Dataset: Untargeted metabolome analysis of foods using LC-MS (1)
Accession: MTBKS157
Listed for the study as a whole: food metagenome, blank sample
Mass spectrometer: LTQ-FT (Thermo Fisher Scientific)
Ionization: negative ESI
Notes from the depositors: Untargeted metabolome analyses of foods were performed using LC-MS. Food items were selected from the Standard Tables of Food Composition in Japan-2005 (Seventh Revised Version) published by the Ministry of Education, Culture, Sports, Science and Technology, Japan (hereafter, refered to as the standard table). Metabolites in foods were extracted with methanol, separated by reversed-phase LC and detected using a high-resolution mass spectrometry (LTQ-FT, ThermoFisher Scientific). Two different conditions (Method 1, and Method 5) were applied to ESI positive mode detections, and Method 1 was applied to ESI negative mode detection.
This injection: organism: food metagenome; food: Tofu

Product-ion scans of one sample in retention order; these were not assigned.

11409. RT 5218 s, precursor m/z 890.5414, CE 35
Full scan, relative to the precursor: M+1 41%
s (> 50 %):
830.5453
m (10–50 %):
759.4447 844.4499
w (≤ 10 %):
852.4845

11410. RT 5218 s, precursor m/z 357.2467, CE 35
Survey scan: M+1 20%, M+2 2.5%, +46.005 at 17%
s (> 50 %):
339.2657
m (10–50 %):
341.3287
w (≤ 10 %):
201.0173 257.0984 263.2353 271.2475 285.3043 297.3191 299.2864 313.2754 323.3012

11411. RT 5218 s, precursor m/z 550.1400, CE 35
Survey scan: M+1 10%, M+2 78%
s (> 50 %):
219.8410 454.3214 514.1811
m (10–50 %):
201.9133
w (≤ 10 %):
166.8713 217.8114 248.1919 252.9387 315.2098 339.6862 452.2213 476.4388 495.3754 503.1276 504.3425 506.3469 513.4987 531.1567 532.1548 535.2115

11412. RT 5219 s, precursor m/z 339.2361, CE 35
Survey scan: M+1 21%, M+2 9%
s (> 50 %):
321.2413
m (10–50 %):
183.0392 323.3275
w (≤ 10 %):
184.0067 239.2107 293.0554 295.1782 302.9951 322.0369

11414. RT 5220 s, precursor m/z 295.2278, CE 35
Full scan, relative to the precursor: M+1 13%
s (> 50 %):
179.0996 195.1023 277.2353
m (10–50 %):
181.1317 196.1415 251.2898 278.2553
w (≤ 10 %):
113.1061 169.0383 171.1523 180.1650 197.2314 252.3032

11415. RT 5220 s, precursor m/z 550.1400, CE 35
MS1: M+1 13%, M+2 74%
s (> 50 %):
219.7937 454.2864
m (10–50 %):
201.8770 514.2812
w (≤ 10 %):
395.2376 432.1860 488.3607 497.3620 503.3074 504.2502 513.5465 531.1382 532.1071 533.0695 535.3384

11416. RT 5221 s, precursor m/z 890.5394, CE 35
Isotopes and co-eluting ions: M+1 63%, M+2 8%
s (> 50 %):
830.6146
m (10–50 %):
759.4448 844.5760 854.0770
w (≤ 10 %):
293.2866 422.0825 785.7775 794.1225 843.9333 854.7540 872.5579

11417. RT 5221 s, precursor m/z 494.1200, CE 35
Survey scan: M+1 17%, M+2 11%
s (> 50 %):
456.2730 458.3023
m (10–50 %):
455.4497 457.3880
w (≤ 10 %):
475.3493 476.1874

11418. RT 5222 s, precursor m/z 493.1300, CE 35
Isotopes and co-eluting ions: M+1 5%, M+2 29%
s (> 50 %):
456.2043
m (10–50 %):
454.2277 455.2633 457.1902
w (≤ 10 %):
458.0894

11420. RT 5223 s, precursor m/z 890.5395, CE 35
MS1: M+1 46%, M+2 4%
s (> 50 %):
830.6732
m (10–50 %):
759.5105 830.0639 844.4621
w (≤ 10 %):
295.7053 591.6559 601.5397 758.5344 771.5394 852.5629 854.5295

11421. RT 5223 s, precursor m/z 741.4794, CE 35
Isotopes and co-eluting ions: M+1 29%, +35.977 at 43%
s (> 50 %):
555.1794 695.2610
m (10–50 %):
327.3959 357.1670 388.4351 431.2909 463.1917 517.4239 597.0286 598.0571 628.3786 652.1288 678.7618 696.8508 714.7536 723.3423
w (≤ 10 %):
371.3962 534.0125 591.9589 669.3072 684.9663 705.6899

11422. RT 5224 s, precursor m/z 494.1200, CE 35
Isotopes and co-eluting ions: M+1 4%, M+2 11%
s (> 50 %):
456.2558 457.1960 458.2920
m (10–50 %):
455.3789
w (≤ 10 %):
450.3509 475.3602 476.5244 479.3327

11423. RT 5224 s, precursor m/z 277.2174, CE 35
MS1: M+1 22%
s (> 50 %):
233.2452
m (10–50 %):
259.2993
w (≤ 10 %):
135.0350 144.9829 197.1618 204.9737 235.2920 241.0245 241.9396 249.1189 257.2518

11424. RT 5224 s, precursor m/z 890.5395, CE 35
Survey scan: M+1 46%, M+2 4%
s (> 50 %):
831.0710 831.7711
m (10–50 %):
759.7153 760.5571 845.5170 855.4158 873.2118
w (≤ 10 %):
259.0439 437.0675 486.2305 540.3074 653.2471 684.0035 689.5554 731.4531 737.5641 745.1390 757.7379 774.8339 777.2733 791.7131 827.7933 844.4515 853.5909 856.7681

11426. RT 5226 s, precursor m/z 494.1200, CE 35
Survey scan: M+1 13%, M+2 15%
s (> 50 %):
456.2119 458.2282
m (10–50 %):
455.1716 457.2244
w (≤ 10 %):
475.3769 476.4380 477.5392 479.2011

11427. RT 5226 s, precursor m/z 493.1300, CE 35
s (> 50 %):
456.2591 457.2356
m (10–50 %):
454.1714 455.1998
w (≤ 10 %):
447.1670 458.3075 475.3288

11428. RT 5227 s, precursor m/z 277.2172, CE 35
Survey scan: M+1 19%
s (> 50 %):
233.1860 259.2641
w (≤ 10 %):
127.0607 162.8871 179.0780 205.0670 241.1286 241.9930 249.1951 257.2842

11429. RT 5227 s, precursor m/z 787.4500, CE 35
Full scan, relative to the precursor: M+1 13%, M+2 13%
s (> 50 %):
456.2589 457.1826
m (10–50 %):
295.2057 455.2713 699.4020 749.3370 750.6657 751.5947
w (≤ 10 %):
383.1552 419.2300 435.2978 441.3792 454.2337 508.3276 508.9728 646.6417 700.8273 731.9069 742.7860 768.5353 769.3987

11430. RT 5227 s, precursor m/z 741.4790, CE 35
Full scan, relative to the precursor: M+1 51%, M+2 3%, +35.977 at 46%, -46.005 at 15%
s (> 50 %):
723.2191
m (10–50 %):
283.2314 405.3456 477.2891 662.3707 678.8135 683.4673 695.5030 700.1520 705.6924
w (≤ 10 %):
325.2376 387.4332 399.3812 411.3568 422.9804 444.9947 573.6116 590.3350 603.2799 617.8566 621.2935 669.5494 673.2887 706.6883 713.4886

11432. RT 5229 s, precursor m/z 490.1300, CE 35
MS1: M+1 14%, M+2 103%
s (> 50 %):
454.1889
w (≤ 10 %):
452.2867

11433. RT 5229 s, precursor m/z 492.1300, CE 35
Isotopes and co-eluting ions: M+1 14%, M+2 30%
s (> 50 %):
456.2490
m (10–50 %):
454.2238 455.2320

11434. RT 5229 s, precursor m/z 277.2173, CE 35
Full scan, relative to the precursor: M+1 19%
s (> 50 %):
233.1814
m (10–50 %):
257.2739
w (≤ 10 %):
126.9344 179.1820 191.0516 219.2244 235.2539 241.9485 247.2644 249.2483

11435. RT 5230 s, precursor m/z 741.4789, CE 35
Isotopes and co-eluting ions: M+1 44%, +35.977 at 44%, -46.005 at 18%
s (> 50 %):
695.0557 723.3696
m (10–50 %):
295.3268 375.2025 381.3723 393.0240 403.4293 415.4083 461.2065 473.9303 485.1580 573.7056 622.0660 637.0881 645.2258 666.8453 667.6370 668.8400 687.6446 705.4456 706.1855
w (≤ 10 %):
303.1906 378.4642 387.3246 400.9443 431.8219 621.4304 650.2112 724.8270

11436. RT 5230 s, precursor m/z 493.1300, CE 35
s (> 50 %):
456.2402 457.2056
m (10–50 %):
454.2471 455.2276
w (≤ 10 %):
447.2995

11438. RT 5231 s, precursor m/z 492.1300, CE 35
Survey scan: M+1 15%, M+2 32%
s (> 50 %):
456.2354
m (10–50 %):
454.2538 455.2423

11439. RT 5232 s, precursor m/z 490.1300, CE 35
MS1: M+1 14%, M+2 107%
s (> 50 %):
454.2217
w (≤ 10 %):
444.2868

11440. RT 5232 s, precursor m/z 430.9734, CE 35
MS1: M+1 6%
s (> 50 %):
168.9873 280.9670
m (10–50 %):
285.9610 384.3914 394.2639 395.2500 412.2448 413.4525
w (≤ 10 %):
205.2399 219.1496 231.0496 232.2359 233.8399 267.9250 269.1713 275.3140 282.0837 287.1094 357.2906 362.1617 363.1540 370.1557 371.3259 372.1483 374.3365 385.2710 387.2325 391.9483 393.1631 410.8164

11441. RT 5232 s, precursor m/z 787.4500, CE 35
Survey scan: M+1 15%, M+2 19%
s (> 50 %):
456.2436
m (10–50 %):
454.2375 455.2019 457.2219
w (≤ 10 %):
279.3180 311.2820 441.2830 699.7850 748.5236 749.6105 750.5912 751.5217

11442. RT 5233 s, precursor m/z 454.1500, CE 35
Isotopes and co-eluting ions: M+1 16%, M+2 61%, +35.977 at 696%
s (> 50 %):
200.8832
m (10–50 %):
256.2640 407.3407 408.3485 439.2149
w (≤ 10 %):
215.8929 218.7905 255.2809 257.2739 299.1428 327.0167 368.8874 409.6592 417.2386 435.1379 436.2331

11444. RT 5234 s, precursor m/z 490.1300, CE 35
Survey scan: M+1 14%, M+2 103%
s (> 50 %):
454.1955

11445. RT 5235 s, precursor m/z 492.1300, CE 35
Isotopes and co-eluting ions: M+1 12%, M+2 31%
s (> 50 %):
454.2375 456.2699
m (10–50 %):
455.4225

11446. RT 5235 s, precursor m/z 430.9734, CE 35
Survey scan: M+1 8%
s (> 50 %):
168.9959 281.0819
m (10–50 %):
231.0443 339.3272 363.0210 393.2478 395.3665 412.2662 413.2665
w (≤ 10 %):
194.9143 219.1765 257.1720 269.2041 274.0930 282.0867 283.1847 286.3318 318.8269 323.0453 340.3206 341.3627 353.4059 355.1885 358.2357 359.1495 367.6508 371.1750 378.3652 383.4147 387.0360 411.1730 415.3731 420.0700

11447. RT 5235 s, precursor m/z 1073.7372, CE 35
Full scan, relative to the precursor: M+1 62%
s (> 50 %):
962.7366 1042.9196
m (10–50 %):
745.4178 775.4683 866.2939 941.1971 961.7723 983.4530 1013.2344 1019.9502

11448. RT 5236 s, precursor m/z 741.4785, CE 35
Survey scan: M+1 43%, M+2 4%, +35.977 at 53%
s (> 50 %):
697.3413 725.7448
m (10–50 %):
379.2283 385.1265 408.9982 412.1668 447.4462 454.0270 605.4059 661.6953 699.0500 707.3478
w (≤ 10 %):
231.1593 273.1398 293.2693 343.4094 387.4670 403.1301 413.4483 429.8794 481.0664 493.5152 507.8437 608.3740 612.6411 642.9433 651.7842

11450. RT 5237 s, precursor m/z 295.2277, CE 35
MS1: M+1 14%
s (> 50 %):
277.2305
m (10–50 %):
171.1348 179.1662 195.0802
w (≤ 10 %):
113.0607 251.2952

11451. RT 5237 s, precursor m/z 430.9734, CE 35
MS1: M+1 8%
s (> 50 %):
168.9785 281.0976
m (10–50 %):
395.2410 413.3727
w (≤ 10 %):
180.9372 219.1564 230.9813 232.8805 262.1466 267.9198 268.9144 324.9148 339.3268 353.2466 357.2550 358.2141 363.2986 370.9726 385.3636 386.4089 393.1035 399.2408 412.4140

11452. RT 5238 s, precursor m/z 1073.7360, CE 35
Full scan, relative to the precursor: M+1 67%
s (> 50 %):
691.2292 742.6241 882.7262 1037.6586 1050.6307
m (10–50 %):
341.1353 773.3929 1012.8157

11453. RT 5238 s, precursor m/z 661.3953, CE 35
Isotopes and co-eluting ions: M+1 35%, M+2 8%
s (> 50 %):
616.5938 617.4995 625.1557 626.3604 643.3820
m (10–50 %):
289.0265 311.2842 365.0787 410.9417 453.7303 457.7746 469.8281 485.4463 525.1496 545.0738 553.5889 555.4899 563.6008 581.1408 601.2857 615.2221 620.0721 632.6927 644.6478
w (≤ 10 %):
280.2032 321.2566 401.4324 461.4474 543.5201 607.4956 611.4153

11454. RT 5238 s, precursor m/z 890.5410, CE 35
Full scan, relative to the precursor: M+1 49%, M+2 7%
s (> 50 %):
831.6700
m (10–50 %):
830.5352 844.3232 845.4977
w (≤ 10 %):
711.3782 741.5012 759.3583 760.6094 786.6110 803.1157 853.1859 855.4405

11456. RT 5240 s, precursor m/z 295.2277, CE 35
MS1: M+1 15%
s (> 50 %):
277.2664
m (10–50 %):
171.0755 179.0968 195.0925
w (≤ 10 %):
113.0355 181.2071
